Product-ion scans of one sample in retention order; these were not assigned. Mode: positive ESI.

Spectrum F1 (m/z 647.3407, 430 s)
| Product m/z | Relative |
| --- | --- |
| 215.0380 | 1 |
| 239.0852 | 2 |
| 265.0959 | 1 |
| 283.1099 | 1 |
| 287.1458 | 1 |
| 337.1076 | 1 |
| 347.2566 | 1 |
| 348.2593 | 1 |
| 527.3904 | 9 |
| 528.3916 | 3 |
| 543.3834 | 1 |
| 567.3803 | 1 |
| 645.4017 | 1 |
| 647.3393 | 100 |

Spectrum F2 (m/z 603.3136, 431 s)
| Product m/z | Relative |
| --- | --- |
| 283.2664 | 7 |
| 284.2684 | 5 |
| 307.1401 | 5 |
| 309.1513 | 5 |
| 327.1613 | 31 |
| 327.2004 | 4 |
| 328.1654 | 6 |
| 347.2542 | 23 |
| 348.2563 | 5 |
| 483.3642 | 11 |
| 523.4200 | 14 |
| 563.3695 | 9 |
| 601.3716 | 3 |
| 603.3137 | 100 |

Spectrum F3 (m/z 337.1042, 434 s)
| Product m/z | Relative |
| --- | --- |
| 99.0789 | 9 |
| 206.1699 | 5 |
| 206.1969 | 6 |
| 217.1916 | 5 |
| 249.1745 | 5 |
| 263.2011 | 14 |
| 274.1750 | 4 |
| 291.1916 | 13 |
| 292.2019 | 14 |
| 309.2056 | 7 |
| 329.2086 | 5 |
| 335.2167 | 5 |
| 335.2539 | 26 |
| 337.1032 | 100 |

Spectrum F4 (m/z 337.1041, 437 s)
| Product m/z | Relative |
| --- | --- |
| 133.1011 | 2 |
| 176.1122 | 3 |
| 179.0143 | 3 |
| 233.1626 | 2 |
| 271.1008 | 2 |
| 277.1443 | 3 |
| 277.1819 | 2 |
| 278.1857 | 3 |
| 295.1772 | 4 |
| 311.1142 | 3 |
| 313.1468 | 3 |
| 335.2192 | 4 |
| 335.2533 | 19 |
| 337.1030 | 100 |

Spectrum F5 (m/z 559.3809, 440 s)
| Product m/z | Relative |
| --- | --- |
| 95.0845 | 4 |
| 134.0441 | 4 |
| 205.1596 | 3 |
| 247.1655 | 3 |
| 269.1398 | 2 |
| 283.2608 | 5 |
| 305.1610 | 2 |
| 409.2089 | 2 |
| 479.3119 | 3 |
| 497.3706 | 3 |
| 501.3874 | 3 |
| 556.5275 | 2 |
| 557.3439 | 4 |
| 559.3816 | 100 |

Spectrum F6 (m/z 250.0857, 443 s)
| Product m/z | Relative |
| --- | --- |
| 105.0334 | 61 |
| 106.0310 | 34 |
| 139.9904 | 37 |
| 152.0612 | 19 |
| 157.0210 | 25 |
| 161.1297 | 29 |
| 178.0656 | 27 |
| 187.0718 | 20 |
| 195.1355 | 20 |
| 204.0773 | 99 |
| 205.0617 | 30 |
| 231.1398 | 18 |
| 231.2151 | 19 |
| 232.0747 | 100 |

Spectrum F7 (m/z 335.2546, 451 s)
| Product m/z | Relative |
| --- | --- |
| 123.1171 | 1 |
| 139.9997 | 2 |
| 163.1079 | 2 |
| 175.0244 | 2 |
| 191.1445 | 1 |
| 207.1005 | 1 |
| 233.0792 | 2 |
| 290.1886 | 1 |
| 291.1927 | 2 |
| 293.2346 | 2 |
| 295.2519 | 2 |
| 301.2306 | 1 |
| 333.1748 | 2 |
| 335.2537 | 100 |

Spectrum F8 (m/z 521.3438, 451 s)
| Product m/z | Relative |
| --- | --- |
| 91.0619 | 12 |
| 133.0866 | 18 |
| 175.1184 | 14 |
| 196.0174 | 13 |
| 222.0817 | 14 |
| 243.0414 | 13 |
| 259.2048 | 13 |
| 261.2240 | 13 |
| 266.1538 | 14 |
| 419.2179 | 12 |
| 519.2732 | 17 |
| 519.3215 | 29 |
| 519.3624 | 31 |
| 521.3467 | 100 |

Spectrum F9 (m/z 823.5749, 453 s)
| Product m/z | Relative |
| --- | --- |
| 151.0178 | 1 |
| 188.1012 | 1 |
| 217.2010 | 1 |
| 323.2217 | 1 |
| 325.1636 | 1 |
| 343.1748 | 1 |
| 777.5278 | 1 |
| 819.6280 | 1 |
| 820.6215 | 2 |
| 821.4372 | 1 |
| 821.5542 | 2 |
| 822.0016 | 1 |
| 822.0405 | 1 |
| 823.5745 | 100 |

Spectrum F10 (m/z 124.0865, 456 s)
| Product m/z | Relative |
| --- | --- |
| 123.9642 | 21 |
| 124.0322 | 5 |
| 124.0876 | 100 |

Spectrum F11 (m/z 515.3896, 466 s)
| Product m/z | Relative |
| --- | --- |
| 89.0616 | 14 |
| 133.0831 | 15 |
| 134.1033 | 13 |
| 138.0911 | 16 |
| 175.1446 | 13 |
| 177.1194 | 12 |
| 319.2282 | 16 |
| 377.2392 | 12 |
| 455.3137 | 18 |
| 466.4432 | 12 |
| 495.3536 | 12 |
| 499.3678 | 14 |
| 513.3567 | 49 |
| 515.3851 | 100 |

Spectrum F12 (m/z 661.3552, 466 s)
| Product m/z | Relative |
| --- | --- |
| 205.0217 | 6 |
| 239.0867 | 5 |
| 299.2243 | 4 |
| 321.1722 | 5 |
| 334.1632 | 5 |
| 337.1770 | 4 |
| 338.1079 | 5 |
| 355.1943 | 6 |
| 470.3503 | 5 |
| 541.4093 | 12 |
| 542.3992 | 6 |
| 581.4541 | 4 |
| 659.4537 | 9 |
| 661.3562 | 100 |

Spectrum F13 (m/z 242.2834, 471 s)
| Product m/z | Relative |
| --- | --- |
| 149.1426 | 20 |
| 209.1610 | 11 |
| 215.2016 | 12 |
| 224.2299 | 15 |
| 242.2805 | 100 |

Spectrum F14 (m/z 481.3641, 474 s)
| Product m/z | Relative |
| --- | --- |
| 93.0708 | 17 |
| 123.1136 | 16 |
| 177.1264 | 12 |
| 177.1629 | 24 |
| 189.1136 | 12 |
| 271.1326 | 15 |
| 284.2528 | 12 |
| 381.3157 | 12 |
| 420.2928 | 13 |
| 433.3250 | 13 |
| 479.2329 | 13 |
| 479.3441 | 14 |
| 479.3994 | 22 |
| 481.3579 | 100 |

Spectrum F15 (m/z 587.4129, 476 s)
| Product m/z | Relative |
| --- | --- |
| 225.0734 | 13 |
| 225.1075 | 16 |
| 311.0069 | 14 |
| 314.3054 | 10 |
| 389.2767 | 13 |
| 412.3585 | 13 |
| 425.2082 | 11 |
| 475.3047 | 10 |
| 496.2947 | 13 |
| 529.2768 | 14 |
| 530.4153 | 12 |
| 584.3953 | 12 |
| 585.3618 | 21 |
| 587.4103 | 100 |

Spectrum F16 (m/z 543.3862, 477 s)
| Product m/z | Relative |
| --- | --- |
| 122.0856 | 19 |
| 125.0612 | 27 |
| 133.0992 | 29 |
| 169.1205 | 29 |
| 205.0883 | 19 |
| 223.0939 | 18 |
| 234.2191 | 19 |
| 245.1602 | 18 |
| 271.1808 | 20 |
| 301.2948 | 25 |
| 407.2822 | 17 |
| 524.4039 | 19 |
| 541.3611 | 27 |
| 543.3867 | 100 |

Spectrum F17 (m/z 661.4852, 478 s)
| Product m/z | Relative |
| --- | --- |
| 117.0890 | 8 |
| 166.0964 | 8 |
| 167.1064 | 8 |
| 201.1710 | 7 |
| 203.1843 | 8 |
| 225.0798 | 10 |
| 227.1259 | 8 |
| 245.1525 | 7 |
| 333.1711 | 8 |
| 337.1020 | 18 |
| 337.1575 | 7 |
| 493.4124 | 7 |
| 659.4353 | 17 |
| 661.4850 | 100 |

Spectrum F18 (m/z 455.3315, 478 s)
| Product m/z | Relative |
| --- | --- |
| 81.0729 | 78 |
| 147.1177 | 63 |
| 163.1443 | 66 |
| 175.1377 | 56 |
| 179.1076 | 61 |
| 191.1771 | 95 |
| 217.1530 | 67 |
| 243.0677 | 78 |
| 245.1953 | 73 |
| 249.1552 | 73 |
| 298.2201 | 74 |
| 443.3094 | 60 |
| 453.2777 | 100 |
| 453.3451 | 66 |

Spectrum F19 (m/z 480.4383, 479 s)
| Product m/z | Relative |
| --- | --- |
| 135.1113 | 36 |
| 147.1130 | 40 |
| 195.0618 | 32 |
| 198.1534 | 33 |
| 219.1704 | 43 |
| 242.2149 | 37 |
| 252.2373 | 36 |
| 264.2330 | 41 |
| 269.2511 | 35 |
| 280.2665 | 74 |
| 311.2953 | 66 |
| 335.1880 | 33 |
| 335.2295 | 49 |
| 480.4404 | 100 |

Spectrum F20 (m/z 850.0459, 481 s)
| Product m/z | Relative |
| --- | --- |
| 175.1131 | 8 |
| 236.9630 | 7 |
| 265.1452 | 10 |
| 311.2897 | 22 |
| 431.9418 | 11 |
| 442.2663 | 8 |
| 543.9470 | 10 |
| 583.9837 | 10 |
| 675.9805 | 18 |
| 807.9927 | 100 |
| 809.0043 | 17 |
| 810.0278 | 8 |
| 847.5469 | 12 |
| 850.0486 | 29 |

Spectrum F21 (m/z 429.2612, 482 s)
| Product m/z | Relative |
| --- | --- |
| 95.0907 | 20 |
| 121.1063 | 8 |
| 179.1024 | 7 |
| 244.1327 | 8 |
| 275.2757 | 10 |
| 277.1828 | 9 |
| 297.2660 | 10 |
| 329.0533 | 9 |
| 363.2804 | 8 |
| 395.3498 | 9 |
| 413.3428 | 20 |
| 427.2383 | 8 |
| 427.3581 | 13 |
| 429.2617 | 100 |

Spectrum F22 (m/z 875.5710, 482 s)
| Product m/z | Relative |
| --- | --- |
| 267.1133 | 3 |
| 303.0673 | 2 |
| 315.1877 | 3 |
| 319.1886 | 2 |
| 335.1956 | 3 |
| 363.1689 | 2 |
| 419.2645 | 2 |
| 423.2931 | 2 |
| 481.3622 | 2 |
| 679.4717 | 2 |
| 837.5903 | 2 |
| 872.6069 | 3 |
| 873.5965 | 5 |
| 875.5748 | 100 |

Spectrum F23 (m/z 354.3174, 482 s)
| Product m/z | Relative |
| --- | --- |
| 101.0600 | 27 |
| 131.0838 | 22 |
| 175.1324 | 16 |
| 194.1623 | 19 |
| 237.1101 | 28 |
| 245.2325 | 38 |
| 265.1042 | 29 |
| 271.1185 | 16 |
| 289.2484 | 34 |
| 307.2637 | 90 |
| 331.2999 | 100 |
| 332.3037 | 22 |
| 333.2951 | 19 |
| 354.3146 | 86 |

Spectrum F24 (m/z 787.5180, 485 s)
| Product m/z | Relative |
| --- | --- |
| 181.1953 | 7 |
| 184.0651 | 7 |
| 191.0629 | 7 |
| 219.1025 | 7 |
| 251.1592 | 7 |
| 271.1654 | 6 |
| 352.2194 | 6 |
| 412.2240 | 6 |
| 479.3618 | 9 |
| 515.2413 | 7 |
| 573.3601 | 6 |
| 785.5006 | 16 |
| 785.6237 | 14 |
| 787.5219 | 100 |

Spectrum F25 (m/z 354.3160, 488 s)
| Product m/z | Relative |
| --- | --- |
| 95.0857 | 51 |
| 107.0481 | 28 |
| 109.1004 | 27 |
| 173.1303 | 24 |
| 176.9839 | 33 |
| 223.1930 | 30 |
| 254.1319 | 28 |
| 263.1618 | 24 |
| 307.2582 | 42 |
| 308.2535 | 26 |
| 314.2904 | 34 |
| 331.3080 | 100 |
| 332.3129 | 32 |
| 354.3194 | 100 |

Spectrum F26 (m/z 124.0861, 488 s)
| Product m/z | Relative |
| --- | --- |
| 123.0920 | 5 |
| 123.1165 | 2 |
| 123.9650 | 15 |
| 124.0862 | 100 |
| 124.1126 | 2 |

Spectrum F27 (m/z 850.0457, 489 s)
| Product m/z | Relative |
| --- | --- |
| 203.1011 | 6 |
| 254.9775 | 11 |
| 421.2562 | 9 |
| 424.2560 | 8 |
| 452.9333 | 6 |
| 455.2713 | 9 |
| 544.9653 | 7 |
| 583.9772 | 6 |
| 675.9822 | 13 |
| 676.9873 | 7 |
| 808.0030 | 100 |
| 809.0031 | 13 |
| 847.5340 | 8 |
| 850.0486 | 22 |

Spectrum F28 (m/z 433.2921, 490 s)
| Product m/z | Relative |
| --- | --- |
| 95.0843 | 21 |
| 97.0644 | 24 |
| 99.0450 | 45 |
| 149.0612 | 100 |
| 178.9954 | 24 |
| 198.0040 | 16 |
| 198.1474 | 18 |
| 203.1787 | 18 |
| 212.9851 | 23 |
| 235.2490 | 18 |
| 239.1605 | 17 |
| 267.2306 | 80 |
| 413.3058 | 17 |
| 431.3124 | 25 |

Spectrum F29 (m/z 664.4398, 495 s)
| Product m/z | Relative |
| --- | --- |
| 133.0849 | 47 |
| 165.0521 | 50 |
| 199.1379 | 51 |
| 207.1008 | 67 |
| 209.0816 | 54 |
| 273.1657 | 61 |
| 281.2218 | 51 |
| 291.1253 | 61 |
| 407.2351 | 55 |
| 485.3708 | 50 |
| 534.8010 | 55 |
| 661.4261 | 52 |
| 662.4629 | 97 |
| 664.4398 | 100 |

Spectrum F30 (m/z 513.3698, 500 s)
| Product m/z | Relative |
| --- | --- |
| 115.1104 | 100 |
| 117.0885 | 21 |
| 173.1536 | 88 |
| 174.1530 | 17 |
| 175.1321 | 50 |
| 214.1529 | 23 |
| 231.1942 | 24 |
| 232.1982 | 18 |
| 233.1738 | 23 |
| 257.2481 | 13 |
| 313.2045 | 19 |
| 370.2575 | 13 |
| 371.2385 | 15 |
| 429.2701 | 18 |

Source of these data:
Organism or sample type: Homo sapiens
Instrument: maXis
Study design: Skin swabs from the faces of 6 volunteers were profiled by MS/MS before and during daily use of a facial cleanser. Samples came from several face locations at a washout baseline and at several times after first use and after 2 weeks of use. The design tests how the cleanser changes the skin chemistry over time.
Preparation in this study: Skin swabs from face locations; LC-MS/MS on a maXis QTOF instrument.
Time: end of washout, week 4
Treatment: no cleanser (washout, water only)
Material: facial skin swab
Study: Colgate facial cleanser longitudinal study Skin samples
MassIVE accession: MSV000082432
